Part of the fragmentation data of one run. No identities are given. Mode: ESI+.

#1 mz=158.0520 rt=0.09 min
mass 112.0284 | i 100
mass 84.0156 | i 37
mass 90.0155 | i 23
mass 103.0233 | i 20
mass 75.0104 | i 18
mass 81.0104 | i 11
mass 93.0208 | i 5
mass 99.0208 | i 3
mass 66.0051 | i 3
mass 131.0019 | i 2

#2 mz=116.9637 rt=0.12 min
mass 70.0659 | i 100
mass 71.0691 | i 20

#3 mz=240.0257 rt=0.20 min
mass 164.9849 | i 100
mass 165.9873 | i 41
mass 240.0246 | i 32
mass 191.0009 | i 13
mass 206.9959 | i 11
mass 192.0035 | i 11
mass 208.9959 | i 9
mass 207.9985 | i 9
mass 179.9975 | i 9
mass 116.9640 | i 6
mass 146.9745 | i 6
mass 177.9928 | i 5
mass 150.9904 | i 4
mass 178.9965 | i 4
mass 148.9904 | i 4
mass 73.0293 | i 3
mass 166.9852 | i 3
mass 85.0292 | i 2

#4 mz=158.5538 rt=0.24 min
mass 112.0285 | i 100
mass 84.0157 | i 37
mass 90.0156 | i 23
mass 103.0233 | i 18
mass 75.0105 | i 16
mass 81.0104 | i 10
mass 93.0209 | i 7
mass 99.0208 | i 4
mass 66.0051 | i 2

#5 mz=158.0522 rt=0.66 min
mass 112.0287 | i 100
mass 84.0158 | i 31
mass 90.0157 | i 20
mass 103.0235 | i 14
mass 75.0105 | i 12
mass 111.9690 | i 11
mass 93.0210 | i 9
mass 81.0105 | i 8
mass 99.0210 | i 5
mass 128.9513 | i 5
mass 121.0339 | i 3
mass 55.9354 | i 3
mass 69.0708 | i 3
mass 135.9459 | i 2
mass 66.0051 | i 2
mass 129.9794 | i 2

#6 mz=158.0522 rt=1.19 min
mass 112.0287 | i 100
mass 84.0158 | i 31
mass 111.9690 | i 31
mass 128.9513 | i 22
mass 90.0157 | i 19
mass 55.9354 | i 13
mass 103.0234 | i 12
mass 75.0105 | i 12
mass 135.9459 | i 11
mass 93.0210 | i 9
mass 69.0708 | i 8
mass 81.0105 | i 7
mass 99.0209 | i 6
mass 114.9721 | i 6
mass 129.9795 | i 6
mass 146.9619 | i 6
mass 95.9742 | i 5
mass 153.9565 | i 5

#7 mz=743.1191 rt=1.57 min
mass 284.0104 | i 100
mass 315.0415 | i 28
mass 270.0200 | i 13
mass 256.0041 | i 12
mass 60.0455 | i 12
mass 274.0150 | i 11
mass 507.9736 | i 11
mass 298.0153 | i 8
mass 297.0314 | i 8
mass 471.9895 | i 5
mass 283.0154 | i 5
mass 256.9870 | i 4
mass 265.9999 | i 2
mass 496.9972 | i 2

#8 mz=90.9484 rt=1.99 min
mass 72.9380 | i 100
mass 90.9484 | i 31
mass 73.0477 | i 9
mass 55.0553 | i 5
mass 73.0292 | i 3
mass 65.0396 | i 3

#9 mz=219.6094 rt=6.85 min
mass 86.0357 | i 100
mass 189.9929 | i 99
mass 206.1295 | i 69
mass 208.0036 | i 40
mass 164.9850 | i 30
mass 151.9771 | i 27
mass 146.9742 | i 27
mass 163.9770 | i 23
mass 188.9850 | i 19
mass 133.9666 | i 19
mass 145.9666 | i 14
mass 115.9560 | i 13
mass 90.9482 | i 11
mass 120.0447 | i 9
mass 132.9586 | i 9
mass 72.9378 | i 7
mass 175.0867 | i 7
mass 207.1331 | i 7

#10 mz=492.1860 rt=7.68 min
mass 278.1140 | i 100
mass 260.1033 | i 85
mass 407.1568 | i 57
mass 86.0356 | i 48
mass 286.0826 | i 42
mass 112.0510 | i 16
mass 240.1460 | i 7
mass 433.1365 | i 6
mass 304.0934 | i 5
mass 70.0660 | i 3
mass 69.0092 | i 3
mass 389.1464 | i 3
mass 279.1175 | i 2

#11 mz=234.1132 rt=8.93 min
mass 234.1159 | i 100
mass 188.1076 | i 27
mass 84.0816 | i 13
mass 105.0705 | i 13
mass 56.0505 | i 11
mass 70.0660 | i 9
mass 91.0548 | i 7
mass 74.0610 | i 4
mass 217.1084 | i 4
mass 86.0972 | i 4
mass 110.0719 | i 4
mass 133.0652 | i 4
mass 116.0713 | i 4
mass 102.0557 | i 3
mass 72.0817 | i 3
mass 171.0810 | i 3
mass 211.1217 | i 2
mass 130.0869 | i 2

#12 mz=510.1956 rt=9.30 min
mass 216.1136 | i 100
mass 363.1668 | i 71
mass 234.1240 | i 48
mass 260.1037 | i 17
mass 70.0660 | i 8
mass 116.0711 | i 5
mass 213.1240 | i 4
mass 281.0891 | i 4
mass 110.0719 | i 4
mass 86.0356 | i 4
mass 60.0566 | i 4
mass 389.1466 | i 3
mass 86.0972 | i 3
mass 237.0988 | i 3
mass 84.0815 | i 3
mass 201.0699 | i 2
mass 136.0761 | i 2
mass 364.1700 | i 2

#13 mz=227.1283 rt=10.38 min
mass 149.0968 | i 100
mass 191.1084 | i 99
mass 121.1018 | i 97
mass 181.0864 | i 95
mass 163.1128 | i 88
mass 139.0759 | i 85
mass 123.0811 | i 82
mass 199.0880 | i 82
mass 209.1177 | i 73
mass 145.1019 | i 68
mass 93.0707 | i 68
mass 107.0862 | i 63
mass 109.0655 | i 59
mass 84.0816 | i 59
mass 167.1074 | i 59
mass 131.0860 | i 56
mass 95.0499 | i 55
mass 97.0656 | i 54

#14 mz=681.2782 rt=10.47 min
mass 301.1192 | i 100
mass 319.1299 | i 71
mass 204.0664 | i 16
mass 259.1086 | i 13
mass 140.0711 | i 11
mass 206.0820 | i 7
mass 313.1195 | i 7
mass 86.0972 | i 6
mass 70.0661 | i 4
mass 174.0555 | i 4
mass 120.0814 | i 3
mass 255.1136 | i 2
mass 116.0713 | i 2
mass 302.1245 | i 2
mass 283.1087 | i 2
mass 122.0606 | i 2
mass 273.1244 | i 2
mass 320.1329 | i 2

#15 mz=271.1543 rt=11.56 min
mass 183.1138 | i 100
mass 97.0655 | i 99
mass 95.0863 | i 93
mass 169.1229 | i 88
mass 107.0862 | i 87
mass 113.0604 | i 83
mass 193.1229 | i 73
mass 123.0811 | i 73
mass 81.0707 | i 70
mass 116.0712 | i 69
mass 93.0706 | i 67
mass 147.1174 | i 65
mass 124.0763 | i 65
mass 109.0655 | i 62
mass 189.1281 | i 61
mass 138.0916 | i 60
mass 217.1231 | i 54
mass 175.1121 | i 51

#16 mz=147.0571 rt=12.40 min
mass 119.0689 | i 100
mass 118.0658 | i 28
mass 92.0582 | i 4
mass 91.0549 | i 3

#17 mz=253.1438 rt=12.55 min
mass 217.1232 | i 100
mass 253.1421 | i 61
mass 235.1334 | i 54
mass 189.1282 | i 47
mass 171.1174 | i 38
mass 195.1013 | i 37
mass 175.1125 | i 35
mass 123.0811 | i 34
mass 163.0760 | i 30
mass 193.1232 | i 30
mass 133.1018 | i 28
mass 109.0655 | i 25
mass 135.0811 | i 23
mass 207.1386 | i 23
mass 147.1174 | i 22
mass 119.0862 | i 21
mass 107.0863 | i 21
mass 95.0863 | i 20

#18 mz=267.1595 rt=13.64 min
mass 121.1017 | i 100
mass 95.0863 | i 97
mass 267.1579 | i 90
mass 221.1289 | i 84
mass 123.0810 | i 84
mass 109.1018 | i 75
mass 93.0706 | i 73
mass 137.0966 | i 72
mass 203.1439 | i 72
mass 107.0861 | i 70
mass 81.0707 | i 70
mass 249.1497 | i 67
mass 119.0861 | i 66
mass 231.1390 | i 59
mass 135.1173 | i 55
mass 133.1017 | i 53
mass 154.0504 | i 51
mass 153.0663 | i 51

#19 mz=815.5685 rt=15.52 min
mass 355.2624 | i 100
mass 371.2580 | i 24
mass 373.2733 | i 23
mass 353.2480 | i 10
mass 337.2529 | i 8
mass 319.2426 | i 5
mass 245.1539 | i 4
mass 372.2617 | i 4
mass 335.2375 | i 4
mass 356.2667 | i 4
mass 213.1642 | i 3
mass 389.2687 | i 3

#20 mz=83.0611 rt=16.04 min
mass 55.0553 | i 100
mass 83.0611 | i 32
mass 69.1017 | i 2
mass 55.0189 | i 2
mass 53.0032 | i 2

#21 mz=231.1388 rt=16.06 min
mass 203.1439 | i 100
mass 231.1371 | i 54
mass 139.1122 | i 35
mass 121.1018 | i 26
mass 71.0501 | i 21
mass 81.0707 | i 16
mass 125.0966 | i 14
mass 149.1331 | i 13
mass 97.1020 | i 12
mass 69.0707 | i 11
mass 185.1334 | i 11
mass 167.1434 | i 11
mass 107.0861 | i 11
mass 95.0864 | i 10
mass 143.1069 | i 10
mass 135.1173 | i 8
mass 93.0707 | i 8
mass 149.0966 | i 8

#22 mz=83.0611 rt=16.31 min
mass 55.0553 | i 100
mass 83.0610 | i 42
mass 64.0325 | i 3
mass 51.9299 | i 3

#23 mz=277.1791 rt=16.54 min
mass 277.1786 | i 100
mass 107.0862 | i 19
mass 149.0966 | i 17
mass 121.1019 | i 14
mass 259.1697 | i 11
mass 93.0706 | i 11
mass 167.1076 | i 10
mass 151.1123 | i 9
mass 81.0707 | i 9
mass 135.1174 | i 9
mass 109.1020 | i 8
mass 231.1383 | i 7
mass 163.1124 | i 7
mass 95.0863 | i 7
mass 241.1589 | i 6
mass 109.0652 | i 6
mass 151.0761 | i 6
mass 161.0967 | i 6

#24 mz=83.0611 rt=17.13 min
mass 55.0553 | i 100
mass 83.0611 | i 48

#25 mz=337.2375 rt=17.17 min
mass 291.2331 | i 100
mass 337.2351 | i 96
mass 149.1331 | i 41
mass 123.1175 | i 38
mass 135.1173 | i 31
mass 95.0862 | i 30
mass 109.1020 | i 28
mass 301.2180 | i 26
mass 81.0708 | i 24
mass 121.1018 | i 23
mass 107.0860 | i 23
mass 135.0809 | i 17
mass 273.2224 | i 16
mass 69.0708 | i 16
mass 153.0920 | i 15
mass 147.1176 | i 15
mass 145.1014 | i 14
mass 119.0862 | i 12

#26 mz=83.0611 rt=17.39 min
mass 55.0553 | i 100
mass 83.0611 | i 37
mass 60.0606 | i 5
mass 74.0507 | i 4

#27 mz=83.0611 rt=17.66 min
mass 55.0552 | i 100
mass 83.0611 | i 43
mass 59.9255 | i 5

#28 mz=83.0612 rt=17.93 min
mass 55.0552 | i 100
mass 83.0612 | i 56
mass 59.0502 | i 6

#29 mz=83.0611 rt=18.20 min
mass 55.0553 | i 100
mass 83.0612 | i 52
mass 68.7898 | i 7
mass 53.5525 | i 6
mass 56.7299 | i 5
mass 53.1168 | i 5

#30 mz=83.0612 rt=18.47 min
mass 55.0552 | i 100
mass 83.0612 | i 47
mass 61.0192 | i 7

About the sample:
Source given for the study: C57BL/6
Acquired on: Q-Exactive
Study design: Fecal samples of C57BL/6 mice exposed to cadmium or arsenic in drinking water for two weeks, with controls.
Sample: method: nanoLC Q-Exactive positive DDA
Title: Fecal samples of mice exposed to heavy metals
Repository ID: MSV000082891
